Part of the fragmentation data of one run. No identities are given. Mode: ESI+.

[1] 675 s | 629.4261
ions <- data.frame(mz = c(283.2605, 447.2905, 389.2472, 307.2604, 505.3351, 563.3744, 627.4557, 629.4204, 175.1274, 626.5029, 621.4184, 627.4910, 409.2601, 380.2433, 345.2380, 233.1710, 157.1134, 331.2016, 372.2468, 467.3061, 448.2913, 409.7603),
  intensity = c(100, 32, 29, 25, 20, 19, 18, 18, 17, 16, 15, 14, 14, 14, 13, 13, 12, 10, 10, 10, 9, 9))

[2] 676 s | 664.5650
ions <- data.frame(mz = c(227.1983, 661.4669, 225.0722, 228.2040, 365.1349, 325.1993, 599.4537, 662.4651, 383.2176, 601.4379, 661.5131, 311.2910, 207.1365, 343.2280, 662.5327, 146.9926, 263.1590, 550.3411, 151.1113, 366.1307, 552.3517, 226.0845),
  intensity = c(100, 22, 14, 14, 12, 10, 9, 8, 7, 6, 6, 5, 5, 5, 5, 4, 4, 4, 4, 4, 4, 4))

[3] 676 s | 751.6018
ions <- data.frame(mz = c(751.6084, 227.1957, 749.5793, 311.2893, 309.2776, 748.5760, 228.1988, 320.1452, 321.1509, 310.2847, 283.2595, 165.1366, 229.2535, 293.1467, 463.3404, 359.2737, 211.0827, 207.1327, 312.2997, 469.2928, 317.2085, 349.2511),
  intensity = c(100, 70, 11, 10, 9, 9, 8, 8, 6, 5, 3, 3, 3, 3, 3, 3, 3, 3, 3, 3, 3, 3))

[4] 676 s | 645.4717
ions <- data.frame(mz = c(643.4871, 645.4711, 175.1287, 117.0861, 387.2480, 447.2901, 337.0992, 115.0685, 333.1962, 157.1140, 505.3480, 233.1704, 339.3275, 619.4168, 621.4175, 185.1240, 483.3568, 641.5043, 291.2299, 427.2957, 388.2419, 331.2212),
  intensity = c(100, 57, 32, 32, 31, 25, 25, 23, 19, 18, 17, 16, 16, 15, 15, 13, 13, 13, 13, 12, 12, 11))

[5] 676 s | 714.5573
ions <- data.frame(mz = c(714.5568, 323.2553, 264.2601, 587.4691, 431.2751, 711.5847, 135.1123, 712.5872, 399.2189, 401.2268, 309.2706, 403.2444, 317.1644, 251.1259, 381.3446, 457.2879, 141.0488, 361.2020, 216.9207, 647.4573, 123.1121, 712.5176),
  intensity = c(100, 35, 16, 14, 12, 12, 11, 11, 11, 11, 10, 10, 9, 9, 9, 9, 9, 8, 8, 8, 8, 8))

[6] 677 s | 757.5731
ions <- data.frame(mz = c(757.5760, 696.5232, 754.6063, 445.2348, 228.1999, 337.0970, 117.0844, 149.1295, 323.2555, 755.6019, 227.1994, 753.6047, 266.1030, 401.2282, 563.3788, 385.2097, 263.2622, 755.5470, 558.5140, 256.1338, 191.0193, 561.3854),
  intensity = c(100, 15, 15, 14, 12, 9, 9, 9, 8, 8, 8, 8, 7, 7, 7, 7, 7, 7, 6, 6, 6, 6))

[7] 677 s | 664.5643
ions <- data.frame(mz = c(227.1968, 664.5543, 228.2029, 365.1343, 661.4631, 383.2177, 662.4650, 325.1964, 311.2910, 226.9449, 119.0814, 662.5364, 661.5243, 158.9611, 381.2132, 337.1040, 177.1040, 411.2386, 135.1130, 355.2733, 93.0617, 473.9771),
  intensity = c(100, 79, 20, 16, 16, 11, 9, 8, 7, 7, 6, 6, 5, 5, 4, 4, 4, 4, 3, 3, 3, 3))

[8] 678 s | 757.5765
ions <- data.frame(mz = c(757.5758, 445.2292, 227.1961, 754.6310, 323.2550, 755.5583, 228.2021, 411.3611, 755.6209, 221.1343, 233.1065, 121.0959, 753.6243, 255.2294, 262.2551, 244.1666, 397.3809, 297.0985, 604.4704, 497.3056, 589.4714, 333.2175),
  intensity = c(100, 17, 14, 13, 11, 10, 10, 10, 9, 9, 8, 7, 7, 6, 6, 5, 5, 5, 5, 5, 5, 5))

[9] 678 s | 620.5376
ions <- data.frame(mz = c(227.1968, 307.1868, 620.5309, 228.1947, 209.0780, 337.1049, 617.5135, 337.0161, 210.0879, 221.1384, 147.1067, 139.0908, 351.2228, 99.0765, 254.0471, 207.1331, 288.2239, 305.1695, 85.0598, 123.1152, 173.1184, 215.1815),
  intensity = c(100, 33, 19, 12, 8, 7, 7, 6, 6, 5, 5, 5, 5, 5, 5, 5, 5, 5, 5, 5, 5, 4))

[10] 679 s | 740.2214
ions <- data.frame(mz = c(175.1282, 233.1718, 117.0883, 157.1208, 291.2160, 99.0753, 115.0710, 737.5066, 563.3751, 389.2594, 349.2534, 621.4232, 173.1156, 505.3347, 215.1427, 496.3329, 137.1049, 738.4974, 273.1853, 447.3015, 503.3150, 506.3318),
  intensity = c(100, 68, 49, 47, 42, 39, 36, 36, 28, 27, 23, 23, 23, 22, 22, 21, 21, 20, 20, 18, 17, 17))

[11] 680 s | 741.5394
ions <- data.frame(mz = c(233.1747, 117.0862, 175.1291, 737.5018, 447.2916, 563.3773, 739.5716, 273.1814, 621.4233, 291.2136, 741.5466, 215.1462, 309.2755, 505.3347, 186.1184, 438.2855, 679.4496, 99.0742, 738.5198, 115.0701, 525.3564, 157.1015),
  intensity = c(100, 78, 71, 49, 47, 44, 41, 41, 41, 35, 34, 29, 29, 28, 27, 23, 22, 22, 21, 20, 20, 19))

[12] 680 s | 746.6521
ions <- data.frame(mz = c(309.2770, 744.8458, 310.2815, 525.8531, 746.6437, 311.2794, 438.7781, 389.2538, 447.2939, 438.2852, 186.1233, 744.5587, 467.8099, 283.1811, 679.4839, 737.4944, 525.3655, 353.3028, 467.3155, 496.3199, 743.6027, 351.2228),
  intensity = c(100, 37, 27, 11, 10, 8, 7, 7, 7, 7, 7, 6, 6, 6, 5, 5, 5, 5, 5, 5, 5, 4))

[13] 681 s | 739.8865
ions <- data.frame(mz = c(233.1727, 175.1298, 117.0888, 447.2867, 157.1177, 737.5067, 621.4162, 291.2124, 505.3297, 737.6039, 215.1620, 496.3285, 679.4500, 244.1597, 197.1112, 563.3837, 349.2565, 389.2508, 558.4211, 398.2748, 425.3127, 273.1892),
  intensity = c(100, 69, 48, 46, 39, 35, 34, 27, 26, 23, 23, 23, 22, 19, 19, 19, 17, 16, 16, 16, 15, 15))

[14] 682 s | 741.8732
ions <- data.frame(mz = c(233.1726, 175.1284, 157.1208, 186.1217, 309.2767, 215.1421, 117.0849, 273.1834, 389.2477, 737.5084, 621.4181, 291.2150, 447.2937, 739.5063, 505.3351, 679.4703, 739.6247, 563.3766, 115.0701, 680.4541, 496.3275, 467.3112),
  intensity = c(100, 60, 46, 43, 40, 40, 34, 34, 32, 31, 30, 26, 26, 25, 25, 24, 24, 23, 20, 20, 20, 19))

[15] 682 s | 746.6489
ions <- data.frame(mz = c(309.2753, 744.8406, 310.2763, 743.5816, 496.3290, 447.2933, 737.5072, 283.1714, 438.2858, 311.2879, 746.6413, 389.2530, 563.3824, 438.7955, 621.4114, 505.3245, 524.8421, 351.2095, 380.7385, 622.4282, 583.4016, 409.2671),
  intensity = c(100, 23, 13, 12, 10, 9, 8, 8, 7, 7, 7, 6, 6, 6, 6, 5, 5, 5, 4, 4, 4, 4))

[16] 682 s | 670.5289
ions <- data.frame(mz = c(670.5264, 387.2451, 325.2004, 648.1149, 365.1302, 667.5543, 648.4328, 323.2578, 668.5012, 385.2230, 667.4816, 337.2454, 383.2153, 217.1206, 343.2333, 373.2366, 668.6066, 389.2294, 161.0878, 388.2466, 193.1153, 227.1935),
  intensity = c(100, 27, 12, 12, 11, 11, 11, 10, 10, 9, 9, 9, 9, 8, 8, 7, 7, 7, 7, 7, 6, 6))

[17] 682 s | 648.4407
ions <- data.frame(mz = c(337.1019, 648.4392, 338.1074, 389.2509, 505.3367, 233.1703, 447.2911, 621.4147, 563.3754, 331.2029, 117.0901),
  intensity = c(100, 14, 11, 7, 6, 6, 5, 4, 4, 4, 3))

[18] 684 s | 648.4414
ions <- data.frame(mz = c(337.1030, 648.4368, 389.2509, 505.3327, 447.2930, 338.1041, 233.1729, 175.1309, 621.4196, 563.3755, 186.1227, 157.1182, 117.0863, 409.2625, 291.2153, 645.5019, 380.2466, 244.1597, 273.1821, 645.4728, 467.8103, 313.1998),
  intensity = c(100, 19, 12, 9, 8, 8, 7, 7, 7, 6, 6, 5, 5, 5, 5, 4, 4, 4, 4, 3, 3, 3))

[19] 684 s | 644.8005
ions <- data.frame(mz = c(233.1721, 175.1293, 621.4125, 563.3777, 447.2934, 117.0873, 389.2509, 115.0716, 505.3305, 291.2161, 409.2630, 467.3051, 157.1176, 496.8189, 506.3377, 215.1401, 503.3134, 255.1553, 371.2390, 622.4202, 448.2951, 273.1839),
  intensity = c(100, 86, 78, 77, 70, 60, 47, 47, 40, 40, 36, 32, 30, 28, 27, 24, 24, 21, 21, 20, 20, 20))

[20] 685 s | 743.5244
ions <- data.frame(mz = c(309.2751, 117.0870, 233.1703, 186.1217, 621.4176, 175.1289, 679.4578, 505.3304, 157.1190, 737.5024, 741.5306, 676.5813, 389.2567, 741.5687, 291.2158, 247.8258, 273.1819, 447.3000, 563.3821, 409.2683, 445.2689, 467.2989),
  intensity = c(100, 77, 44, 36, 35, 32, 31, 28, 28, 28, 22, 20, 20, 20, 20, 20, 20, 19, 19, 19, 18, 18))

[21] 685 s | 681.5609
ions <- data.frame(mz = c(365.1328, 337.1006, 681.5604, 366.1393, 401.2303, 338.1049, 679.5353, 361.2321),
  intensity = c(100, 47, 46, 21, 9, 5, 4, 4))

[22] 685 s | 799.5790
ions <- data.frame(mz = c(233.1712, 175.1284, 117.0865, 447.2963, 795.5437, 157.1172, 797.5828, 409.2622, 796.6283, 679.4588, 186.1230, 291.2225, 796.5472, 505.3387, 226.9473, 389.2834, 612.4148, 438.2878, 425.3119, 737.5073, 87.0380, 97.0630),
  intensity = c(100, 62, 59, 43, 41, 39, 35, 31, 30, 29, 29, 27, 26, 24, 23, 22, 21, 21, 20, 20, 20, 19))

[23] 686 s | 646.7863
ions <- data.frame(mz = c(505.3325, 337.1015, 447.2889, 175.1290, 233.1716, 389.2457, 117.0875, 563.3750, 186.1212, 621.4136, 157.1164, 380.2436, 331.2067, 622.4231, 313.1968, 291.2151, 115.0703, 506.3365, 273.1856, 467.3029, 244.1635, 564.3800),
  intensity = c(100, 98, 91, 85, 81, 78, 63, 58, 56, 56, 41, 39, 37, 33, 32, 30, 28, 27, 27, 27, 26, 26))

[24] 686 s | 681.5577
ions <- data.frame(mz = c(365.1337, 681.5638, 337.1017, 366.1382, 401.2239, 283.2582, 338.1059, 679.5398, 297.1653, 361.2350, 153.0840),
  intensity = c(100, 46, 36, 19, 12, 5, 5, 4, 4, 4, 3))

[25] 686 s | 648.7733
ions <- data.frame(mz = c(337.1020, 648.7742, 621.4182, 117.0873, 338.1032, 505.3330, 447.2862, 563.3719, 409.2625, 380.2480, 389.2471, 186.1183, 448.2954, 175.1304, 233.1714, 438.2838, 467.8106, 351.2224, 244.1630, 564.3754, 503.3195, 291.2139),
  intensity = c(100, 18, 12, 12, 12, 12, 12, 9, 8, 7, 7, 7, 6, 6, 6, 5, 5, 5, 4, 4, 4, 4))

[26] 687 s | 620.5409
ions <- data.frame(mz = c(227.1978, 228.1999, 307.1833, 319.1863, 311.1886),
  intensity = c(100, 10, 10, 8, 3))

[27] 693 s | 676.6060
ions <- data.frame(mz = c(283.2598, 365.1342, 337.1030, 284.2653, 366.1377, 338.1056, 89.0509, 503.7465, 133.0834),
  intensity = c(100, 92, 45, 15, 11, 6, 3, 3, 3))

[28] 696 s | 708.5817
ions <- data.frame(mz = c(365.1340, 708.5853, 366.1353, 311.2837, 367.1449, 705.6069, 312.2922, 227.1897, 183.1008, 454.3119, 451.2928, 501.3946, 95.0831, 269.2440),
  intensity = c(100, 46, 20, 7, 6, 5, 4, 4, 4, 3, 3, 3, 3, 3))

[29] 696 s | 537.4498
ions <- data.frame(mz = c(537.4510, 262.2500, 282.2781, 228.1982, 263.2520, 221.1355, 97.0992, 91.0494, 250.3009, 219.2047, 293.2373, 257.2525, 233.2157, 264.2569, 109.0586, 248.2331, 90.9711, 105.0671, 162.9962, 226.9441, 164.9245, 427.7147),
  intensity = c(100, 62, 20, 18, 12, 10, 10, 9, 9, 8, 8, 8, 7, 7, 7, 7, 7, 6, 6, 6, 6, 6))

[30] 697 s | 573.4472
ions <- data.frame(mz = c(227.1978, 261.1073, 365.1370, 337.1055, 261.1404, 573.4398, 228.2035, 283.2572, 571.4291, 311.2867, 243.0966, 287.1699, 117.0505, 95.0799, 312.2929, 133.0954, 317.2139, 104.0027, 289.1497, 285.1808, 151.0697, 233.0292),
  intensity = c(100, 14, 14, 13, 13, 12, 9, 7, 7, 6, 5, 5, 5, 5, 4, 4, 4, 4, 4, 4, 4, 4))

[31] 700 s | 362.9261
ions <- data.frame(mz = c(163.0716, 105.0294, 164.0770, 243.0975, 107.0351, 226.9676, 161.0127, 226.9507, 106.0334, 167.0346, 87.9720, 105.0575, 348.2130, 163.1401, 245.1143),
  intensity = c(100, 85, 21, 11, 9, 9, 8, 8, 8, 7, 7, 7, 6, 6, 5))

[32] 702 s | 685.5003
ions <- data.frame(mz = c(401.2301, 685.4990, 683.5341, 682.5718, 403.2397, 402.2364, 683.4724, 665.6303, 681.5624, 546.4738, 235.1621, 373.2300, 263.2411, 666.6213, 367.1411, 364.2504, 205.0896, 339.3116, 109.0959, 496.8219, 217.1634, 132.0871),
  intensity = c(100, 46, 25, 24, 17, 13, 12, 9, 9, 8, 8, 7, 6, 6, 6, 6, 6, 6, 6, 5, 5, 5))

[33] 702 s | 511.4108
ions <- data.frame(mz = c(227.1383, 511.4055, 228.1422, 283.2657, 211.9918, 256.2598, 207.1333, 396.0858, 243.1059, 184.1702, 365.1295),
  intensity = c(100, 58, 21, 8, 5, 4, 4, 4, 4, 4, 3))

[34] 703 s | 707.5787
ions <- data.frame(mz = c(365.1347, 707.5768, 366.1372, 311.2936, 312.2963, 310.2817, 337.1006, 704.6115, 226.9524, 704.5176, 705.5674, 211.1291, 705.6144, 309.2746, 158.9589, 279.2255),
  intensity = c(100, 84, 29, 20, 10, 7, 6, 5, 5, 5, 4, 4, 4, 4, 3, 3))

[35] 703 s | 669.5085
ions <- data.frame(mz = c(385.2342, 669.5036, 365.1387, 667.4507, 666.5673, 667.7864, 387.2436, 666.7910, 667.5413, 386.2393, 667.5760, 667.1159, 366.1459, 325.1962, 119.0799, 263.1265, 281.1323, 390.2506, 501.4011, 235.1318, 107.0816, 117.0858),
  intensity = c(100, 43, 41, 37, 32, 32, 19, 19, 17, 14, 13, 12, 12, 12, 11, 11, 9, 9, 9, 8, 8, 8))

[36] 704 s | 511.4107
ions <- data.frame(mz = c(227.1381, 511.4163, 228.1428, 148.1144, 322.0356, 250.8693, 99.0372, 167.1326, 283.2584, 231.1705),
  intensity = c(100, 55, 32, 6, 6, 5, 5, 5, 5, 4))

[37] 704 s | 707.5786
ions <- data.frame(mz = c(365.1335, 707.5793, 366.1365, 310.2799, 311.2941, 235.1696, 704.5547, 411.3550, 367.1393, 343.2286, 109.0627, 427.2097, 420.2760),
  intensity = c(100, 70, 25, 11, 8, 7, 7, 4, 4, 4, 3, 3, 3))

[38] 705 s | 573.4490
ions <- data.frame(mz = c(227.1999, 291.1900, 337.1026, 233.1077, 573.4528, 261.1062, 261.1513, 228.1968, 161.1277, 234.1169, 367.1413, 570.4620, 309.3020, 365.1399, 366.1362, 317.2194, 271.1908, 301.2018, 175.1437, 284.1792, 365.0964, 571.3767),
  intensity = c(100, 39, 37, 35, 31, 22, 12, 11, 10, 10, 8, 8, 8, 7, 7, 7, 7, 7, 6, 6, 6, 6))

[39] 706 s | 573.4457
ions <- data.frame(mz = c(227.1967, 233.1124, 337.0994, 573.4529, 261.1060, 365.1372, 255.0064, 171.1102, 159.0818, 366.1404, 377.3258, 151.1073, 291.2019, 123.0325, 263.1540, 283.2362, 261.0796, 571.6132, 262.1484),
  intensity = c(100, 38, 27, 15, 12, 10, 9, 9, 8, 7, 7, 6, 6, 6, 6, 5, 5, 5, 4))

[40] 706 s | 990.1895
ions <- data.frame(mz = c(990.1904, 987.7155, 988.2126, 987.2050, 157.1173, 302.2036, 986.6973, 175.1298, 331.2277, 253.1650, 735.5131, 503.3149, 235.1555, 505.3455, 563.3829, 979.7045, 273.1848, 322.2077, 986.1959, 985.8406, 854.5966, 969.6777),
  intensity = c(100, 67, 64, 58, 39, 29, 29, 28, 27, 23, 22, 22, 20, 18, 17, 16, 16, 16, 16, 16, 16, 16))

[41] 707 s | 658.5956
ions <- data.frame(mz = c(309.2758, 311.2895, 310.2790, 347.2156, 195.1185, 373.2299, 239.1247, 165.0919, 400.3481, 115.0746, 371.2513, 245.1496, 101.0475, 374.2171, 387.2415, 193.1410, 375.2467, 656.5070, 377.3195, 162.9045, 656.5425, 409.2791),
  intensity = c(100, 24, 22, 12, 11, 8, 7, 7, 7, 6, 6, 6, 6, 5, 5, 5, 5, 5, 5, 5, 5, 5))

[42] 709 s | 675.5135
ions <- data.frame(mz = c(365.1341, 337.1002, 675.5132, 283.2596, 673.5179, 366.1369, 346.1985, 451.2601, 361.2587, 389.2267, 309.2704, 211.0945, 367.2320, 177.1056, 107.0834, 199.1258, 338.1107, 563.3987, 451.2402, 227.1360, 284.2600, 160.1158),
  intensity = c(100, 46, 28, 16, 9, 9, 5, 5, 5, 5, 4, 4, 4, 4, 4, 4, 4, 3, 3, 3, 3, 3))

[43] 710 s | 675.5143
ions <- data.frame(mz = c(365.1348, 337.1026, 283.2598, 675.5121, 673.4945, 563.3842, 284.2664, 366.1399, 395.2472, 141.1226, 393.2740, 397.2791, 673.5501, 672.5328, 311.2958, 383.2146, 310.2860, 516.4030),
  intensity = c(100, 79, 36, 32, 8, 7, 6, 6, 5, 5, 5, 4, 4, 3, 3, 3, 3, 3))

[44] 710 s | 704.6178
ions <- data.frame(mz = c(365.1329, 309.2776, 366.1367, 704.6073, 310.2808, 311.2855, 702.5389, 117.0860, 702.4701, 195.1366, 353.3058, 233.1124, 189.1728, 645.3565, 162.9898, 398.3462),
  intensity = c(100, 47, 15, 14, 8, 6, 4, 4, 4, 3, 3, 3, 3, 3, 3, 3))

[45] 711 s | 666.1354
ions <- data.frame(mz = c(663.5537, 664.5559, 365.1345, 505.3362, 621.4211, 447.2873, 117.0868, 563.3702, 175.1284, 496.3332, 389.2445, 251.1813, 291.2155, 115.0668, 438.2830, 371.2406, 215.1550, 409.2638, 234.1773, 233.1826, 429.2751, 326.2014),
  intensity = c(100, 76, 29, 20, 18, 18, 17, 15, 11, 10, 10, 8, 8, 8, 8, 8, 8, 7, 7, 7, 6, 6))

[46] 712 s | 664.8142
ions <- data.frame(mz = c(447.2980, 175.1327, 365.1322, 505.3341, 157.1183, 233.1697, 325.2040, 621.4229, 117.0880, 563.3712, 409.7644, 215.1405, 273.1825, 389.2459, 387.2431, 363.2480, 311.2859, 345.2393, 268.1674, 620.3923, 448.3051, 438.7951),
  intensity = c(100, 87, 84, 84, 75, 75, 62, 52, 49, 49, 49, 46, 46, 46, 43, 42, 42, 41, 37, 36, 36, 35))

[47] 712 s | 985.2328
ions <- data.frame(mz = c(291.2146, 175.1304, 117.0864, 157.1202, 985.2289, 186.1232, 244.1611, 273.1866, 115.0730, 465.3431, 357.7666, 159.1363, 302.2105, 215.1613, 621.4163, 447.3019, 233.1729, 679.4717, 979.1915, 299.7256, 737.5059, 99.0744),
  intensity = c(100, 82, 73, 72, 68, 50, 40, 40, 37, 36, 34, 33, 32, 32, 31, 31, 30, 30, 27, 26, 26, 23))

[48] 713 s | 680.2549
ions <- data.frame(mz = c(365.1349, 337.1023, 366.1365, 338.1098, 283.2605, 367.1411),
  intensity = c(100, 52, 23, 10, 7, 6))

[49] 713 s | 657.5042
ions <- data.frame(mz = c(309.2766, 657.5123, 655.5309, 311.2924, 310.2809, 117.0849, 233.1711, 175.1319, 338.1076, 511.4197, 438.2843, 459.3641, 291.2108, 443.3408, 447.2937, 483.3571, 285.1904, 273.1851, 372.2425, 292.2183, 465.3361),
  intensity = c(100, 23, 23, 20, 18, 10, 7, 7, 5, 5, 4, 4, 4, 4, 4, 4, 4, 4, 3, 3, 3))

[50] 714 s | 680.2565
ions <- data.frame(mz = c(365.1341, 337.1050, 366.1387, 338.1064, 367.1353, 283.2594, 397.2668, 395.2778),
  intensity = c(100, 50, 29, 9, 7, 5, 4, 3))

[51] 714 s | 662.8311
ions <- data.frame(mz = c(233.1714, 505.3363, 175.1282, 447.2915, 311.2901, 117.0849, 309.2779, 563.3788, 389.2499, 115.0696, 157.1217, 215.1586, 467.3035, 621.4108, 310.2821, 438.2845, 622.4243, 291.2156, 564.3696, 390.2483, 496.3398, 99.0759),
  intensity = c(100, 79, 77, 74, 60, 60, 54, 49, 45, 42, 39, 34, 30, 29, 27, 25, 24, 24, 23, 23, 21, 21))

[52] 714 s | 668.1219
ions <- data.frame(mz = c(668.1213, 175.1302, 664.5600, 389.2508, 665.5569, 365.1284, 621.4191, 563.3721, 117.0878, 666.5641, 447.2972, 505.3191, 325.2026, 331.2064, 366.1396, 390.2501, 438.2938, 467.8073, 487.3307, 281.1321, 467.3099, 622.4204),
  intensity = c(100, 52, 52, 49, 47, 46, 41, 35, 35, 33, 33, 31, 31, 30, 26, 24, 23, 22, 21, 20, 20, 19))

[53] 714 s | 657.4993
ions <- data.frame(mz = c(309.2775, 310.2805, 655.5185, 311.2900, 233.1720, 563.3776, 175.1333, 389.2466, 570.4518, 117.0877, 234.1732, 621.4043, 261.1819, 643.5814, 214.1378, 654.5466, 317.1721, 409.2590, 511.4137, 249.1436, 118.1481, 311.3378),
  intensity = c(100, 20, 13, 12, 12, 8, 7, 6, 5, 5, 4, 4, 4, 4, 4, 4, 4, 4, 4, 4, 3, 3))

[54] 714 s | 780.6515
ions <- data.frame(mz = c(255.2280, 133.0864, 283.2596, 777.5930, 209.1489, 353.1627, 256.2314, 297.2832, 778.6046, 443.3526, 264.2720, 777.5538, 213.0923, 721.5873, 778.7659, 217.1088, 247.2602, 235.1268, 715.5709, 199.1414, 481.3279, 206.1600),
  intensity = c(100, 19, 19, 18, 18, 17, 16, 15, 14, 13, 11, 11, 10, 10, 10, 9, 9, 9, 9, 9, 9, 9))

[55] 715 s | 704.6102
ions <- data.frame(mz = c(365.1334, 309.2737, 311.2937, 366.1414, 310.2825, 701.5685, 209.1494, 217.1544, 702.5910, 209.1126, 417.2253, 183.0343, 146.0994, 174.1147, 447.3673, 425.3102, 174.1325, 245.1463, 187.1494, 127.1433, 349.1905, 399.3436),
  intensity = c(100, 26, 21, 17, 15, 9, 4, 4, 4, 4, 4, 4, 4, 4, 4, 3, 3, 3, 3, 3, 3, 3))

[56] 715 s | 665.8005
ions <- data.frame(mz = c(663.5519, 233.1718, 447.2908, 505.3341, 389.2476, 117.0860, 175.1307, 563.3746, 621.4220, 215.1429, 365.1321, 157.1215, 291.2147, 186.1227, 197.1100, 244.1620, 619.4050, 325.2004, 409.2625, 564.3889, 525.3509, 506.3355),
  intensity = c(100, 35, 25, 24, 24, 22, 21, 19, 18, 13, 13, 13, 13, 11, 10, 10, 9, 9, 9, 9, 8, 8))

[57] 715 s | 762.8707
ions <- data.frame(mz = c(175.1310, 233.1719, 117.0875, 737.4955, 467.3094, 389.2509, 679.4695, 447.2976, 273.1826, 563.3788, 564.3831, 621.4047, 467.8046, 331.2307, 738.5063, 505.3348, 760.5834, 438.7902, 468.3027, 554.8663, 496.3347, 759.5635),
  intensity = c(100, 45, 40, 38, 33, 30, 29, 28, 26, 26, 24, 24, 23, 22, 22, 22, 21, 20, 18, 18, 18, 18))

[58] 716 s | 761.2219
ions <- data.frame(mz = c(233.1708, 175.1312, 117.0867, 759.5784, 563.3760, 186.1209, 291.2184, 447.2883, 157.1172, 737.5016, 679.4698, 349.2584, 467.3014, 621.4177, 445.2399, 389.2464, 505.3383, 115.0728, 302.2111, 215.1622, 485.3378, 409.2641),
  intensity = c(100, 81, 62, 46, 43, 42, 41, 39, 34, 30, 25, 25, 24, 24, 22, 22, 21, 21, 20, 19, 18, 17))

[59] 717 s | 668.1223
ions <- data.frame(mz = c(668.1208, 665.5675, 447.2916, 389.2476, 175.1310, 563.3734, 186.1232, 621.4225, 233.1743, 438.2850, 380.2460, 281.1345, 505.3364, 215.1430, 365.1340, 117.0868, 409.2668, 247.8262, 115.0712, 496.3296, 506.3356, 664.5538),
  intensity = c(100, 64, 61, 53, 49, 42, 42, 41, 40, 38, 36, 33, 30, 29, 27, 24, 23, 22, 22, 22, 21, 21))

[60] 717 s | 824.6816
ions <- data.frame(mz = c(255.2296, 824.6880, 256.2334, 821.6638, 173.1335, 821.5480, 329.1995, 177.1060, 822.6274, 227.2352, 582.4266, 141.0880, 820.6354, 183.2079, 467.8027, 377.1972, 481.3077, 476.9308, 413.3833, 614.5093, 822.5764, 253.1604),
  intensity = c(100, 37, 29, 14, 12, 10, 9, 8, 8, 8, 8, 7, 7, 7, 7, 7, 7, 6, 6, 6, 6, 6))

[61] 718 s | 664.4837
ions <- data.frame(mz = c(447.2917, 175.1292, 505.3332, 233.1724, 117.0878, 563.3775, 389.2473, 621.4194, 186.1223, 291.2154, 157.1193, 244.1624, 564.3740, 409.2645, 115.0701, 467.3065, 506.3344, 409.7687, 313.1991, 380.2421, 99.0764, 215.1404),
  intensity = c(100, 100, 99, 93, 91, 74, 69, 64, 58, 56, 55, 50, 47, 42, 38, 33, 33, 33, 32, 31, 29, 27))

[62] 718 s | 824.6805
ions <- data.frame(mz = c(255.2296, 824.6806, 821.6474, 256.2320, 565.4298, 688.5511, 117.0922, 271.2600, 299.2532, 183.1045, 157.1061, 667.4397, 822.5859, 147.1093, 227.1691, 387.3031, 113.1296, 153.0900, 691.5775, 607.0470, 139.1763, 795.5431),
  intensity = c(100, 39, 16, 15, 12, 11, 10, 10, 9, 9, 8, 8, 8, 8, 8, 8, 7, 7, 7, 7, 7, 7))

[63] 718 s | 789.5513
ions <- data.frame(mz = c(789.5500, 786.6071, 445.2311, 787.5853, 235.0944, 785.6176, 446.2334, 787.6649, 213.1752, 395.3742, 297.1031, 311.2878, 353.3527, 764.1595, 429.3032, 409.2592, 228.1240, 257.2311, 216.1849, 109.0961, 589.4318, 279.0626),
  intensity = c(100, 62, 36, 32, 27, 23, 17, 16, 16, 16, 16, 15, 14, 14, 13, 12, 12, 12, 12, 12, 11, 11))

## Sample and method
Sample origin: Homo sapiens
Mass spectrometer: maXis
Study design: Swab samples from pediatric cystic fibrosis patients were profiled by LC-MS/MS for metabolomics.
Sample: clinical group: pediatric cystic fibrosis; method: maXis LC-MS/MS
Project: Pediatric CF samples
